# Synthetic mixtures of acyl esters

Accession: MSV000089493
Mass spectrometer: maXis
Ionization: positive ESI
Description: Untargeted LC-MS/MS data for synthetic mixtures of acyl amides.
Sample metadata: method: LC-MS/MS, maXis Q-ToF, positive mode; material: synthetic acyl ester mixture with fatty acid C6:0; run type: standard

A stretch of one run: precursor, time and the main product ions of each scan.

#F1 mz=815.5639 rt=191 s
531.3571 6
530.3533 34
529.3502 100
414.2687 3
413.2669 12

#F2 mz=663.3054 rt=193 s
381.2234 7
379.2837 5
379.0997 3
378.0944 22
377.0927 100
367.2450 7
355.2637 5
309.2051 21

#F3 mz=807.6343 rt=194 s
374.2779 4
373.2743 14
357.2702 4
356.2672 27
355.2637 100
337.2531 4

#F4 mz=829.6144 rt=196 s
563.3257 6
546.3207 5
545.3666 6
545.3181 19
544.3677 23
543.3651 78
531.3558 6
530.3535 31
529.3494 100
465.2563 9
447.2469 12
428.2856 4
427.2808 21
414.2637 4
413.2674 10
355.2667 4
325.1628 3
309.2050 6

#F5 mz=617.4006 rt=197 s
558.0158 7
540.0079 17
477.9909 6
475.9948 3
413.9785 4
336.2536 4
332.1869 12
331.1869 69
215.1016 9
175.0706 4
162.0586 8
161.0551 100

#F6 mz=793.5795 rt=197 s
471.3477 3
373.2734 12
357.2697 3
356.2664 32
355.2639 100
337.2532 6
245.1531 4
159.1134 4
153.1277 6

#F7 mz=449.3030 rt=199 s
449.3013 6
447.3037 6
397.2260 6
370.1279 10
369.1253 32
362.2003 8
361.1895 20
343.1777 38
325.1697 8
319.1818 6
307.1447 23
289.1371 6
271.1253 7
269.0740 12
263.1182 20
251.0725 7
246.1090 13
245.1060 100
233.0671 6
228.1012 15
227.0948 50
210.0745 10
209.0749 61
192.0646 8
191.0589 58
173.0485 75
155.0363 26
153.1272 11

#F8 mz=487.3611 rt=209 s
487.3610 100
485.3106 26
356.2649 4
355.2624 9
248.1731 2
213.1624 3
195.1345 2
173.0767 3
159.1158 2

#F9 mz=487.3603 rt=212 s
487.3612 100
485.3080 28
356.2689 3
355.2644 15
355.2069 2
313.2097 2
261.1818 2
259.1707 2
255.2095 2
254.2009 2
239.1723 2
228.1845 2
161.1321 2
159.1187 2
145.1023 2

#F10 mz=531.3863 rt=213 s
531.3870 100
529.3467 29
413.2631 5
251.0658 7
181.0845 5

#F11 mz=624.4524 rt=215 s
622.0287 100
558.0160 4
540.0052 13
477.9865 5
324.2225 15
323.2199 89

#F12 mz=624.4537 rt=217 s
622.0294 100
558.0164 4
540.0049 13
477.9893 5
393.9727 3
324.2232 13
323.2202 70

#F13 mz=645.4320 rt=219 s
346.2067 12
345.2020 74
229.1203 9
175.0710 4
162.0576 5
161.0550 100

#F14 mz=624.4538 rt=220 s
622.0290 91
558.0153 3
540.0058 12
477.9885 4
324.2236 18
323.2200 100

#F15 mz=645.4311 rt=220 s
346.2050 16
345.2018 85
229.1178 13
175.0705 4
162.0585 9
161.0552 100

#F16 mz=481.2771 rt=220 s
481.2781 82
368.2124 11
367.2095 100
366.1956 11
365.1963 31
321.1602 7
307.1849 5
255.0981 6
254.1501 5
254.0843 5
253.1413 50
253.0961 13
252.1319 9
251.1246 58
237.0813 11
235.0853 23
217.0739 9
157.1221 28

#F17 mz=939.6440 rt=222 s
658.4293 7
657.4273 13
641.4196 6
640.4175 25
639.4149 65
541.3407 3
523.3306 5
491.2925 7
475.2834 4
474.2826 19
473.2792 78
456.2730 5
455.2685 17
376.2090 6
375.2075 32
358.1980 11
357.1945 53
345.2025 71
340.1869 6
339.1861 26
335.1759 5
325.1554 6
321.1613 6
308.1469 15
307.1433 100
290.1372 5
289.1327 36
271.1221 19
259.1218 9
241.1122 7
223.1003 5
209.0699 17
191.0593 12
173.0497 10
161.0546 15
155.0386 9

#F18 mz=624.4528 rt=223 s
622.0295 28
540.0063 3
324.2235 19
323.2199 100

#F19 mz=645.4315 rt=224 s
350.2658 14
346.2050 11
345.2018 54
229.1182 9
162.0584 5
161.0552 100

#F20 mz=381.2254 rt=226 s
381.2253 100
266.1451 8
265.1403 40
254.1442 4
253.1415 31
165.0698 2
161.0560 3

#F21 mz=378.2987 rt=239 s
378.2979 100

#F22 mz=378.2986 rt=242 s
378.2998 100
221.1507 7
209.0676 6
183.0995 7

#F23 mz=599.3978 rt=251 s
387.2905 6
371.2851 3
370.2834 30
369.2794 100
338.2566 3
337.2539 12
319.2427 5
259.1696 5
227.1801 3
227.1435 6
213.1644 4
199.1487 3
159.1173 4

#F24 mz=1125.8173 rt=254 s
485.3632 7
388.2944 7
387.2908 18
370.2815 25
369.2791 100
356.2683 3
355.2653 15
337.2538 9

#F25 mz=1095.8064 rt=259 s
472.3510 5
471.3470 17
357.2769 9
356.2672 25
355.2637 100
337.2541 4

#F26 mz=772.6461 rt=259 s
358.2801 9
357.2789 25
283.2826 19
282.2799 100
266.2548 6
265.2517 18
248.2494 3
247.2430 18

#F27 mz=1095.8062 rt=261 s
472.3512 6
471.3473 18
357.2766 10
356.2667 27
355.2637 100

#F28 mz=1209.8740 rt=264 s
472.3521 4
471.3481 13
373.2741 4
357.2685 3
356.2680 23
355.2639 100
337.2529 4

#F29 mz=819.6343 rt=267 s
359.2852 3
358.2827 27
357.2792 100
339.2693 5
329.2702 6
275.2002 5
247.1687 3
215.1804 4
214.1891 5
213.1856 33
196.1781 9
195.1746 65
195.1390 5
178.1682 4
177.1640 27
175.1485 4
167.1434 3
163.1483 4
161.1326 4
149.1321 4

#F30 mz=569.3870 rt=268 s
569.3856 46
456.2991 12
455.2990 57
454.3004 15
453.3022 49
441.2858 10
411.2451 5
404.2482 4
403.2397 36
358.2829 20
357.2780 100
355.2604 6
340.2735 5
339.2621 5
337.2536 5
321.2563 6
275.2024 12
263.1202 5
261.1865 7
247.1686 15
243.2109 9
239.0871 7
221.1553 8
215.1774 20
207.1375 5
201.1638 9
195.1397 12
181.1237 11
181.0851 4
179.1053 6
175.1451 7
163.1469 7
161.1332 12
149.1309 7
147.1152 12
145.1039 4
